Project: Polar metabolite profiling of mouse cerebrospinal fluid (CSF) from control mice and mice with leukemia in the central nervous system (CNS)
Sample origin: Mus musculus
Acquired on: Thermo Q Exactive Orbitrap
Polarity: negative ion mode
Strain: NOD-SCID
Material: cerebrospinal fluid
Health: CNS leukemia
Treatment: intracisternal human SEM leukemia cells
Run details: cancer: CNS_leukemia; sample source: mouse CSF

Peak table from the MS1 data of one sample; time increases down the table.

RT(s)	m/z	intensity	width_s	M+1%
192	155.000	7.7e5	8	-
192	125.900	7.1e5	16	-
192	216.831	4.5e5	16	-
193	128.035	4.0e6	59	-
193	533.992	3.3e6	15	22
193	253.047	2.6e6	27	14
193	199.983	1.6e6	26	-
193	122.033	1.0e6	18	-
193	221.801	9.2e5	19	-
193	396.999	6.8e5	29	-
193	225.796	6.1e5	22	-
193	371.017	6.0e5	16	-
193	251.067	5.8e5	13	-
193	295.885	5.3e5	14	-
193	105.936	4.8e5	22	-
195	154.015	2.0e6	25	-
195	195.041	1.3e6	27	-
195	178.985	1.2e6	35	-
195	154.051	7.8e5	45	-
195	142.051	5.0e5	73	-
196	491.885	7.3e5	30	-
197	198.041	2.5e6	21	-
197	259.046	2.1e6	24	15
197	124.040	1.1e6	119	-
197	131.035	6.9e5	21	-
198	213.004	1.7e6	29	-
198	182.046	9.3e5	37	-
198	125.024	8.0e5	46	-
198	179.056	7.2e5	21	-
198	169.014	6.9e5	18	-
198	196.062	5.0e5	21	-
199	393.990	6.5e5	29	-
200	490.882	3.6e6	35	-
200	171.030	1.5e6	19	-
200	492.877	9.6e5	28	-
200	454.057	4.7e5	10	-
201	245.067	5.9e5	17	-
201	113.036	4.3e6	14	-
201	199.025	1.2e6	27	-
201	179.000	8.7e5	11	-
201	163.113	5.4e5	24	-
201	170.046	5.2e5	19	-
201	189.041	4.9e5	19	-
203	257.030	2.6e6	30	10
203	75.009	1.2e6	123	-
203	413.031	1.0e6	10	-
203	428.041	5.5e5	10	-
204	99.009	4.3e6	10	-
204	223.025	3.0e6	19	-
204	383.966	9.2e5	22	-
204	167.035	7.6e5	14	-
204	290.979	5.4e5	20	-
204	369.047	5.2e5	16	-
206	161.009	5.5e6	14	7
206	73.030	1.1e6	21	-
206	462.900	9.1e5	27	-
206	228.013	8.0e5	3	-
206	177.997	6.7e5	27	-
206	221.022	6.3e5	14	-
206	202.036	5.4e5	11	-
206	378.989	5.2e5	22	-
206	173.018	4.8e5	43	-
206	269.039	4.6e5	5	-
207	225.040	1.0e6	20	-
208	392.987	4.4e6	34	-
208	71.014	2.0e6	21	-
208	382.974	1.6e6	24	-
208	196.007	5.3e5	38	-
208	305.069	5.0e5	11	-
208	139.004	4.9e5	16	-
209	886.858	9.4e5	21	-
209	448.919	7.2e5	13	-
209	215.056	7.1e5	17	-
209	133.014	5.2e5	14	-
209	219.176	5.1e5	65	-
209	154.070	4.5e5	11	-
211	552.936	2.9e6	14	20
211	461.908	2.3e6	30	-
211	101.024	1.4e6	27	-
211	228.052	1.4e6	19	-
211	367.971	1.2e6	25	-
211	584.909	1.0e6	10	19
211	168.966	8.3e5	30	-
211	149.994	8.1e5	6	-
211	126.987	5.6e5	14	-
211	876.868	5.5e5	16	-
211	458.943	5.3e5	24	-
211	431.932	5.1e5	10	-
211	151.001	4.9e5	13	-
211	187.025	4.8e5	13	-
212	275.041	4.1e6	19	16
212	123.056	5.5e6	11	-
212	107.991	5.2e6	14	-
212	170.010	4.1e6	16	-
212	151.963	1.2e6	43	-
212	155.035	7.8e5	27	-
212	224.986	4.6e5	4	-
214	854.888	3.0e6	27	39
214	348.981	1.0e6	14	-
214	126.020	7.8e5	30	-
214	168.030	7.4e5	16	-
214	216.933	6.7e5	29	-
214	108.975	6.0e5	8	-
214	76.970	5.5e5	102	-
215	400.949	5.1e5	14	-
216	153.993	3.6e6	14	-
216	411.964	3.0e6	14	-
216	412.956	2.3e6	13	12
216	385.042	1.6e6	27	18
216	319.970	1.5e6	14	-
216	153.007	1.4e6	17	-
216	183.066	1.1e6	14	-
216	133.041	8.7e5	14	-
216	414.920	8.6e5	28	-
216	106.736	7.9e5	24	-
216	227.068	7.1e5	12	-
216	554.933	5.5e5	12	-
216	187.960	5.5e5	8	-
216	113.960	5.0e5	11	-
216	289.029	4.9e5	12	-
216	231.051	4.8e5	7	-
216	223.980	4.7e5	21	-
217	147.030	3.3e6	185	-
217	522.959	2.1e6	12	35
217	260.923	1.0e6	23	-
217	426.703	6.0e5	13	-
217	148.062	5.1e5	6	-
217	149.993	5.1e5	8	-
217	426.985	4.9e5	8	-
217	295.964	4.8e5	16	-
219	426.968	3.3e6	26	-
219	426.914	2.8e6	21	-
219	123.008	1.7e6	16	-
219	153.988	7.9e5	8	-
219	169.008	7.5e5	14	-
219	394.924	6.3e5	3	-
219	92.014	5.9e5	8	-
220	153.067	5.6e6	51	-
220	430.928	2.4e6	30	-
220	274.985	1.2e6	25	-
220	844.896	9.9e5	11	-
220	169.062	6.4e5	8	-
220	231.955	6.1e5	11	-
220	241.036	4.8e5	17	-
220	366.970	4.6e5	8	-
222	111.056	3.1e6	17	-
222	142.963	3.1e6	49	-
222	426.962	2.5e6	17	-
222	105.022	6.6e5	11	-
224	123.009	2.4e6	19	-
224	151.981	2.3e6	16	-
224	394.901	6.4e5	6	-
224	225.052	5.9e5	9	-
224	293.953	5.4e5	13	-
224	91.700	5.3e5	13	-
225	335.947	4.9e5	13	-
225	152.971	2.0e6	44	-
225	155.976	7.8e5	13	-
225	308.960	7.4e5	6	-
225	427.176	5.8e5	21	-
225	230.962	5.5e5	5	-
225	291.949	4.6e5	16	-
227	267.032	1.9e6	8	-
227	395.179	1.6e6	11	-
227	229.954	1.4e6	21	-
227	154.996	1.2e6	9	-
227	155.963	1.2e6	6	-
227	229.993	6.3e5	6	-
228	87.009	3.0e6	13	-
228	83.014	2.1e6	11	-
228	394.761	1.7e6	15	-
228	183.078	1.3e6	35	-
228	190.970	1.1e6	9	-
228	426.899	1.1e6	24	-
228	302.967	9.0e5	5	-
228	256.974	8.8e5	5	-
228	226.009	5.3e5	6	-
230	294.961	4.0e6	33	-
230	212.965	3.9e6	21	-
230	291.957	3.6e6	27	-
230	340.954	2.8e6	30	-
230	170.958	2.4e6	33	-
230	395.942	1.5e6	6	-
230	229.036	1.4e6	16	-
230	395.055	7.9e5	5	-
230	259.046	7.5e5	6	-
230	532.977	7.0e5	8	-
230	281.078	5.5e5	5	-
231	289.954	3.9e6	43	17
231	257.872	1.6e6	3	-
231	128.964	1.4e6	36	-
231	155.976	1.1e6	8	-
231	87.996	1.1e6	13	-
231	258.094	9.3e5	9	-
233	824.911	4.9e6	44	-
233	618.957	4.6e6	23	-
233	127.004	2.6e6	21	-
233	394.909	1.1e6	5	-
233	395.044	1.0e6	3	-
233	202.987	9.4e5	6	-
233	302.014	8.0e5	4	-
235	395.996	2.2e6	13	-
235	257.959	2.0e6	11	-
235	261.959	1.7e6	4	-
235	229.016	1.2e6	6	-
236	255.063	1.5e6	15	-
236	167.005	1.2e6	6	-
236	620.953	8.1e5	16	-
238	145.014	2.8e6	59	-
238	384.944	2.1e6	14	-
238	395.941	2.0e6	5	-
238	229.993	1.8e6	5	-
238	174.002	1.4e6	8	-
238	156.001	1.1e6	13	-
239	823.917	5.2e6	44	-
239	80.965	1.2e6	8	-
239	91.700	1.0e6	8	-
241	230.947	2.7e6	38	-
241	228.008	1.7e6	15	-
243	103.040	1.8e6	11	-
243	395.023	1.6e6	8	-
243	114.968	1.6e6	32	-
243	185.961	1.6e6	27	-
243	322.990	1.3e6	5	-
243	234.970	1.2e6	9	-
243	259.963	1.1e6	11	-
243	302.015	7.9e5	5	-
244	395.757	4.7e5	6	-
244	82.996	2.7e6	40	-
244	310.977	1.6e6	5	-
244	120.067	1.3e6	8	-
246	156.959	3.5e6	40	-
246	257.869	2.8e6	12	-
246	214.987	2.4e6	19	-
246	226.009	1.9e6	11	-
246	619.959	1.6e6	8	-
246	275.014	9.5e5	5	-
247	258.004	2.9e6	8	-
247	154.003	2.6e6	8	-
247	111.994	2.3e6	24	-
247	174.002	2.1e6	14	-
249	258.094	3.0e6	8	-
249	214.995	2.1e6	6	-
249	201.021	2.1e6	11	-
249	228.996	1.8e6	12	-
249	180.988	1.5e6	10	-
250	234.985	8.3e5	5	-
250	262.983	3.0e6	6	-
250	105.022	1.7e6	6	-
252	258.092	4.2e6	16	-
252	145.014	3.0e6	11	-
252	306.962	1.6e6	5	-
254	394.751	3.8e6	8	-
254	257.868	3.2e6	7	-
254	257.959	3.0e6	9	-
254	348.012	2.3e6	9	-
254	306.842	9.1e5	6	-
255	229.016	2.5e6	10	-
255	154.994	2.2e6	35	-
255	243.985	1.7e6	13	-
256	395.168	1.3e6	6	-
257	395.174	4.1e6	20	-
257	795.940	3.3e6	14	-
257	138.002	2.7e6	6	-
257	123.009	2.2e6	14	-
257	302.015	1.2e6	8	-
258	91.700	1.5e6	24	-
258	105.022	1.5e6	6	-
260	111.994	3.8e6	19	-
260	177.979	3.2e6	17	-
260	155.967	2.0e6	6	-
260	243.990	1.6e6	7	-
260	233.977	1.5e6	11	-
261	303.966	5.2e5	8	-
262	154.996	4.5e6	16	-
262	181.992	3.8e6	41	-
262	258.095	3.8e6	9	-
262	201.021	3.6e6	10	-
262	416.947	2.2e6	16	-
262	228.008	1.6e6	6	-
262	202.987	1.6e6	11	-
262	259.963	1.5e6	9	-
263	395.181	3.5e6	11	-
263	257.956	2.4e6	6	-
263	231.995	1.4e6	13	-
263	241.974	1.4e6	9	-
265	139.023	2.0e6	6	-
265	184.023	1.8e6	13	-
265	229.993	1.6e6	5	-
266	307.130	5.9e5	8	-
266	168.984	5.7e6	113	-
266	123.986	3.1e6	22	-
266	394.916	2.8e6	36	-
266	278.999	2.1e6	9	-
266	302.015	2.0e6	5	-
267	307.004	2.5e6	14	-
267	305.979	1.5e6	8	-
268	395.169	3.3e6	6	-
268	134.007	2.9e6	13	-
268	310.977	2.3e6	6	-
269	258.999	9.5e5	9	-
269	212.018	2.6e6	9	-
269	261.990	1.8e6	13	-
271	353.975	5.6e6	57	-
271	305.970	5.1e6	52	-
271	240.052	1.9e6	7	-
271	234.985	1.4e6	8	-
273	395.173	4.3e6	12	-
273	791.018	3.8e6	6	-
273	229.016	2.0e6	26	-
273	229.992	1.9e6	5	-
273	234.970	1.6e6	9	-
273	176.984	1.2e6	6	-
274	257.871	5.0e6	19	-
274	103.040	2.7e6	30	-
274	395.039	2.1e6	6	-
274	394.886	2.1e6	3	-
276	162.002	5.3e6	54	-
276	75.009	3.8e6	41	-
276	178.987	2.4e6	17	-
276	173.007	1.9e6	6	-
276	258.012	1.8e6	5	-
276	824.912	1.7e6	6	-
276	278.999	1.4e6	3	-
276	322.989	1.3e6	8	-
277	306.843	6.8e5	13	-
277	812.923	4.2e6	54	-
277	243.990	1.5e6	14	-
279	124.987	4.4e6	65	-
279	138.988	4.3e6	6	-
279	128.035	2.9e6	10	-
279	228.008	2.4e6	13	-
279	395.015	2.1e6	21	-
279	110.025	1.9e6	6	-
279	261.990	1.7e6	5	-
281	394.751	4.4e6	6	-
281	225.997	4.1e6	10	-
281	306.967	3.8e6	43	-
281	154.996	3.6e6	14	-
281	198.002	2.8e6	46	-
281	175.486	2.0e6	6	-
281	426.953	1.4e6	11	-
282	307.004	2.5e6	14	-
282	164.018	5.6e6	62	-
282	175.010	4.4e6	71	-
282	262.983	3.0e6	11	-
282	258.004	2.6e6	17	-
282	233.977	1.8e6	13	-
284	171.015	5.2e6	44	-
284	194.011	3.1e6	10	-
284	139.023	2.0e6	6	-
284	291.957	1.9e6	6	-
284	258.999	1.5e6	10	-
285	154.995	4.0e6	14	-
285	112.987	2.2e6	8	-
285	289.954	2.2e6	4	-
285	89.024	2.1e6	6	-
285	241.975	1.8e6	6	-
285	235.977	1.8e6	7	-
287	395.176	5.6e6	6	-
287	394.916	3.2e6	19	-
287	214.995	3.1e6	19	-
287	310.977	2.6e6	8	-
287	234.970	1.9e6	6	-
287	233.986	1.7e6	5	-
288	94.996	2.5e6	6	-
290	322.989	2.3e6	6	-
290	91.700	1.9e6	14	-
291	395.016	1.7e6	10	-
292	101.024	5.3e6	21	-
292	257.869	5.2e6	11	-
292	87.009	5.0e6	33	-
292	791.000	3.7e6	13	-
292	258.004	3.6e6	5	-
292	128.035	2.5e6	14	-
292	261.989	2.2e6	17	-
292	103.004	1.7e6	10	-
292	275.013	1.5e6	5	-
293	259.963	1.7e6	8	-
295	259.970	4.3e6	92	-
295	257.873	4.0e6	17	-
295	302.015	2.6e6	5	-
295	156.002	2.0e6	6	-
295	303.984	1.7e6	8	-
295	82.996	1.7e6	6	-
295	399.960	1.7e6	5	-
296	258.094	4.6e6	5	-
296	139.985	4.5e6	27	-
296	205.974	2.1e6	8	-
298	164.989	3.1e6	32	-
298	243.985	2.8e6	6	-
298	201.021	2.8e6	25	-
298	229.993	2.6e6	8	-
298	396.934	1.9e6	6	-
299	261.592	1.5e6	103	-
300	177.979	3.5e6	32	-
301	228.979	4.9e6	6	-
301	278.983	3.9e6	8	-
301	111.994	3.0e6	44	-
301	88.107	2.6e6	41	-
